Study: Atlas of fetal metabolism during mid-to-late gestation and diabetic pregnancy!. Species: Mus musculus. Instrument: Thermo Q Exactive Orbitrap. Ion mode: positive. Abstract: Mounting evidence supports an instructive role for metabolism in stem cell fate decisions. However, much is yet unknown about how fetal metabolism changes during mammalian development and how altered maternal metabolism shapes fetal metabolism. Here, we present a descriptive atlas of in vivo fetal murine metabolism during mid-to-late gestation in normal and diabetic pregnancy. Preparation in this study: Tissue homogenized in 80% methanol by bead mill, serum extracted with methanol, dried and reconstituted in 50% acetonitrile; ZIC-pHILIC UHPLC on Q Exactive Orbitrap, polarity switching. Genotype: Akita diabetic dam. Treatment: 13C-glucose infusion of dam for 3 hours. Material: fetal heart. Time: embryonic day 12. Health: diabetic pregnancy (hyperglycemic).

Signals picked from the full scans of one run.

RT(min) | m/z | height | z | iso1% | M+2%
20.84 | 334.047 | 5.0e3 | - | - | -
20.84 | 119.085 | 4.4e3 | - | - | -
20.90 | 143.039 | 1.2e5 | - | - | -
20.90 | 164.066 | 7.3e4 | - | - | -
20.90 | 140.971 | 5.7e4 | - | - | -
20.90 | 164.930 | 2.8e4 | - | - | -
20.90 | 268.892 | 2.2e4 | - | - | -
20.90 | 184.961 | 1.6e4 | - | - | -
20.90 | 212.078 | 1.5e4 | - | - | -
20.90 | 362.896 | 1.4e4 | - | - | -
20.90 | 406.886 | 1.0e4 | - | - | -
20.90 | 384.904 | 6.8e3 | - | - | -
20.90 | 258.928 | 4.4e3 | - | - | -
20.90 | 80.050 | 4.3e3 | - | - | -
20.90 | 270.180 | 4.3e3 | - | - | -
20.96 | 212.012 | 2.8e4 | - | - | -
20.96 | 279.092 | 4.5e3 | - | - | -
20.96 | 103.087 | 3.9e3 | - | - | -
21.02 | 212.178 | 2.9e4 | - | - | -
21.07 | 218.948 | 3.3e4 | - | - | -
21.07 | 200.950 | 9.3e3 | - | - | -
21.07 | 264.933 | 7.4e3 | - | - | -
21.07 | 281.944 | 6.2e3 | - | - | -
21.13 | 198.000 | 3.0e4 | - | - | -
21.13 | 203.993 | 7.4e3 | - | - | -
21.13 | 300.909 | 6.6e3 | - | - | -
21.13 | 187.107 | 5.0e3 | - | - | -
21.13 | 284.294 | 4.3e3 | - | - | -
21.19 | 180.044 | 3.3e4 | - | - | -
21.19 | 163.029 | 1.7e4 | - | - | -
21.19 | 262.937 | 1.2e4 | - | - | -
21.19 | 239.148 | 6.3e3 | - | - | -
21.19 | 337.939 | 5.2e3 | - | - | -
21.19 | 94.065 | 4.4e3 | - | - | -
21.25 | 219.982 | 4.5e4 | - | - | -
21.25 | 203.955 | 3.6e4 | - | - | -
21.25 | 340.914 | 1.9e4 | - | - | -
21.25 | 212.053 | 1.7e4 | - | - | -
21.25 | 196.966 | 1.6e4 | - | - | -
21.25 | 338.893 | 5.8e3 | - | - | -
21.25 | 253.966 | 5.6e3 | - | - | -
21.25 | 113.071 | 5.1e3 | - | - | -
21.25 | 216.159 | 5.0e3 | - | - | -
21.25 | 212.985 | 4.2e3 | - | - | -
21.31 | 123.040 | 5.1e4 | 1 | 12 | -
21.31 | 223.050 | 6.2e3 | - | - | -
21.31 | 536.163 | 4.8e3 | - | - | -
21.31 | 205.118 | 4.7e3 | - | - | -
21.31 | 375.924 | 4.3e3 | - | - | -
21.31 | 129.066 | 4.2e3 | - | - | -
21.36 | 197.016 | 7.4e4 | - | - | -
21.36 | 212.121 | 1.3e4 | - | - | -
21.36 | 239.931 | 9.2e3 | - | - | -
21.36 | 240.918 | 6.4e3 | - | - | -
21.36 | 148.060 | 5.5e3 | - | - | -
21.36 | 176.128 | 5.2e3 | - | - | -
21.36 | 189.122 | 3.9e3 | - | - | -
21.42 | 212.175 | 3.2e4 | - | - | -
21.42 | 120.023 | 1.5e4 | - | - | -
21.42 | 198.961 | 9.7e3 | - | - | -
21.42 | 125.096 | 5.7e3 | - | - | -
21.42 | 240.942 | 5.7e3 | - | - | -
21.42 | 342.169 | 5.5e3 | - | - | -
21.42 | 178.956 | 5.0e3 | - | - | -
21.42 | 412.024 | 3.9e3 | - | - | -
21.48 | 278.927 | 1.0e4 | - | - | -
21.48 | 145.085 | 4.7e3 | - | - | -
21.48 | 111.117 | 4.7e3 | - | - | -
21.53 | 273.959 | 4.7e4 | - | - | -
21.53 | 142.005 | 3.7e4 | - | - | -
21.53 | 215.973 | 2.8e4 | - | - | -
21.53 | 120.972 | 2.8e4 | - | - | -
21.53 | 145.018 | 1.7e4 | - | - | -
21.53 | 166.064 | 1.1e4 | - | - | -
21.53 | 218.984 | 1.1e4 | - | - | -
21.53 | 300.922 | 1.0e4 | - | - | -
21.53 | 162.070 | 9.2e3 | - | - | -
21.53 | 328.909 | 7.3e3 | - | - | -
21.53 | 238.898 | 5.3e3 | - | - | -
21.53 | 223.979 | 3.8e3 | - | - | -
21.65 | 274.943 | 1.4e4 | - | - | -
21.65 | 118.005 | 9.4e3 | - | - | -
21.65 | 359.920 | 6.0e3 | - | - | -
21.65 | 211.848 | 5.7e3 | - | - | -
21.65 | 259.962 | 5.3e3 | - | - | -
21.65 | 257.967 | 4.4e3 | - | - | -
21.70 | 174.000 | 2.4e4 | - | - | -
21.70 | 199.995 | 2.1e4 | - | - | -
21.70 | 217.949 | 1.3e4 | - | - | -
21.70 | 175.989 | 7.6e3 | - | - | -
21.70 | 108.081 | 5.7e3 | - | - | -
21.70 | 244.940 | 5.0e3 | - | - | -
21.70 | 121.973 | 4.7e3 | - | - | -
21.70 | 419.913 | 3.9e3 | - | - | -
21.76 | 195.982 | 4.3e4 | - | - | -
21.76 | 157.028 | 1.3e4 | - | - | -
21.76 | 294.055 | 1.1e4 | - | - | -
21.76 | 247.982 | 1.1e4 | - | - | -
21.76 | 222.946 | 9.3e3 | - | - | -
21.76 | 214.939 | 9.3e3 | - | - | -
